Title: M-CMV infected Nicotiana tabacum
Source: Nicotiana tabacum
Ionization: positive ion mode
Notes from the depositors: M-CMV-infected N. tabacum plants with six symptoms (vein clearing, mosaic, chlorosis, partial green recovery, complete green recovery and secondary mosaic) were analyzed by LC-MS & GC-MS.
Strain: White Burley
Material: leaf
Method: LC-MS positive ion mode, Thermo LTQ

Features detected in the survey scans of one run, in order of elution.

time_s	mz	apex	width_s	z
173	484.4	7.0e4	3	1
173	293.2	7.0e4	2	1
173	388.3	5.8e4	2	1
174	204.1	8.8e4	3	-
174	700.2	1.2e5	2	1
174	312.1	9.5e4	2	-
174	705.5	6.2e4	2	1
177	445.4	5.4e4	2	1
178	377.3	2.6e5	2	1
178	399.4	6.1e4	2	1
178	214.1	5.8e4	2	-
179	521.8	6.2e4	2	-
179	246.0	7.3e6	2	1
179	244.1	6.9e6	2	1
179	488.8	2.3e5	2	-
179	486.8	1.4e5	2	1
179	490.8	1.4e5	2	1
179	266.1	9.9e4	2	1
179	268.1	9.1e4	2	1
179	523.9	5.8e4	2	-
179	374.3	1.4e5	2	1
181	409.3	6.1e4	2	1
181	387.1	7.0e4	3	1
182	197.1	3.3e5	2	-
182	198.2	1.2e5	2	-
182	196.1	4.1e5	2	-
182	519.2	7.8e4	2	1
182	432.4	7.0e4	2	1
182	218.2	6.3e4	2	-
182	219.2	5.5e4	2	-
183	406.1	4.3e5	2	1
183	411.4	1.5e5	2	-
183	209.2	8.5e4	2	-
183	95.4	7.4e4	7	-
184	182.1	6.4e4	3	-
185	370.2	7.0e4	2	1
187	201.1	5.8e4	3	-
188	95.8	1.7e5	4	-
188	423.3	1.0e5	2	1
190	537.1	3.3e5	2	1
190	559.4	9.9e4	2	1
190	476.5	5.8e4	2	1
191	193.1	8.7e4	2	1
191	400.2	5.8e4	2	-
192	688.3	2.2e5	2	1
193	234.0	6.7e6	2	1
193	217.1	1.3e6	2	1
193	704.2	7.5e5	2	1
193	239.1	3.2e5	3	1
193	726.5	8.7e4	2	1
193	449.7	7.5e4	2	-
193	454.4	7.4e4	3	-
194	455.1	3.0e5	2	1
195	188.1	1.8e5	2	1
195	210.1	6.9e4	2	1
196	96.1	4.1e5	10	-
196	266.2	2.8e5	2	1
196	172.1	8.6e4	3	-
198	236.0	1.6e6	2	1
198	241.1	1.8e5	2	1
198	159.0	1.3e5	2	1
199	374.3	6.7e4	2	1
200	321.1	3.1e5	2	1
200	343.2	1.3e5	2	1
201	688.4	1.8e5	2	1
201	703.5	6.6e4	3	-
201	704.2	9.0e5	2	1
201	726.5	1.3e5	2	1
201	686.3	9.2e4	2	1
204	321.2	1.9e5	2	1
204	343.2	6.8e4	2	1
204	95.5	8.0e4	5	-
206	718.2	7.0e4	5	1
207	151.1	9.1e5	2	1
208	150.1	8.0e4	3	-
208	197.1	2.0e5	2	-
208	192.1	8.8e4	2	1
208	214.1	5.9e4	2	-
211	390.5	3.4e5	2	1
212	389.4	6.1e5	2	-
212	305.2	8.9e4	2	1
212	218.3	9.5e5	2	1
214	102.1	1.5e5	138	-
214	280.1	5.9e4	22	-
215	315.2	9.7e4	2	-
216	199.0	5.0e6	2	1
216	182.1	1.5e6	2	1
216	204.1	1.1e6	2	1
216	383.0	3.6e5	2	-
216	384.1	2.0e5	2	1
216	234.8	8.0e4	2	-
216	447.1	6.4e4	3	-
216	219.1	6.0e4	2	-
216	198.0	1.7e7	2	-
216	181.2	5.0e6	2	-
216	203.1	4.0e6	2	-
216	180.3	1.7e6	2	-
216	179.3	2.8e5	2	-
216	151.1	2.1e5	4	-
216	136.1	1.3e5	4	-
216	232.9	8.3e4	2	-
217	197.2	2.2e6	2	-
217	262.3	5.6e5	2	1
217	135.1	5.2e5	4	-
217	202.2	2.9e5	2	-
217	378.9	1.2e5	2	1
217	382.2	9.2e4	1	-
217	446.0	8.2e4	3	-
217	594.2	6.6e4	2	1
217	164.1	5.8e4	21	-
217	415.3	5.3e4	3	-
218	174.2	1.1e5	2	1
218	134.1	6.7e4	4	-
218	700.3	7.1e4	3	1
219	105.9	6.0e4	83	-
220	322.3	8.8e4	2	1
220	306.4	7.1e4	2	1
221	839.4	1.2e5	2	1
222	823.3	2.2e5	2	1
222	686.4	6.8e4	3	1
223	95.9	3.1e5	6	-
225	371.0	7.7e5	2	1
225	393.4	3.5e5	2	1
225	522.4	2.2e5	2	-
225	523.4	1.7e5	2	1
225	209.1	1.4e5	2	1
225	763.1	1.2e5	2	1
225	387.4	5.9e4	3	-
226	839.3	1.3e5	2	1
228	96.7	1.4e6	152	-
229	316.0	8.9e4	2	1
229	321.2	8.1e4	2	1
230	150.1	8.0e5	2	-
230	151.1	2.0e5	2	-
230	182.0	1.1e5	3	-
230	167.1	7.2e4	2	-
230	299.2	5.6e4	2	-
230	534.0	5.5e4	2	1
230	172.1	5.4e4	2	-
232	254.1	1.2e5	2	1
233	239.3	8.0e4	2	1
233	393.4	7.2e4	2	1
233	388.2	5.7e4	2	1
233	821.2	9.5e4	2	1
234	823.2	5.8e4	2	1
234	457.2	7.4e5	2	1
234	479.3	3.3e5	2	1
235	373.2	2.0e5	2	1
235	395.4	1.5e5	2	1
235	194.1	1.8e5	2	-
235	171.2	1.3e5	2	-
236	228.0	8.2e4	2	1
238	96.1	3.2e5	14	-
238	211.1	9.2e4	2	-
238	206.1	3.0e5	2	1
239	195.9	1.0e5	16	-
239	302.2	9.6e4	2	-
239	325.3	8.5e4	2	1
240	301.2	1.7e5	2	-
240	324.3	1.4e5	2	-
240	300.2	8.0e4	3	-
240	625.3	7.3e4	2	-
240	319.1	7.1e4	2	-
240	626.2	6.4e4	2	1
241	195.2	9.0e4	2	-
242	282.1	1.1e5	2	1
243	459.2	1.5e5	2	1
243	95.6	1.3e5	13	-
243	481.4	8.2e4	2	1
244	823.3	2.7e5	2	1
244	845.6	8.9e4	2	1
246	981.4	6.6e4	2	1
247	821.2	3.1e5	2	1
247	181.1	2.5e5	3	-
247	843.5	1.1e5	2	1
247	838.1	5.7e4	2	1
248	304.1	1.2e5	32	-
250	278.3	5.5e6	2	1
250	591.2	9.0e4	1	-
251	548.2	2.2e5	2	1
251	209.2	6.8e4	2	-
251	553.5	6.5e4	2	1
251	547.5	5.4e4	3	-
251	531.3	5.3e4	2	1
252	348.2	1.3e5	2	1
253	342.2	2.0e5	2	1
253	407.3	8.7e4	2	1
253	207.2	5.5e4	2	-
254	212.1	1.4e6	2	1
254	195.2	2.1e5	2	-
254	194.2	6.4e4	2	-
254	217.1	5.5e4	2	-
254	211.4	1.6e5	2	-
254	96.0	3.9e5	8	-
256	549.2	6.9e4	2	1
257	450.3	6.8e5	3	1
257	455.4	4.9e5	2	1
257	954.6	8.6e4	2	1
257	246.3	4.1e5	2	1
259	290.4	3.3e5	2	1
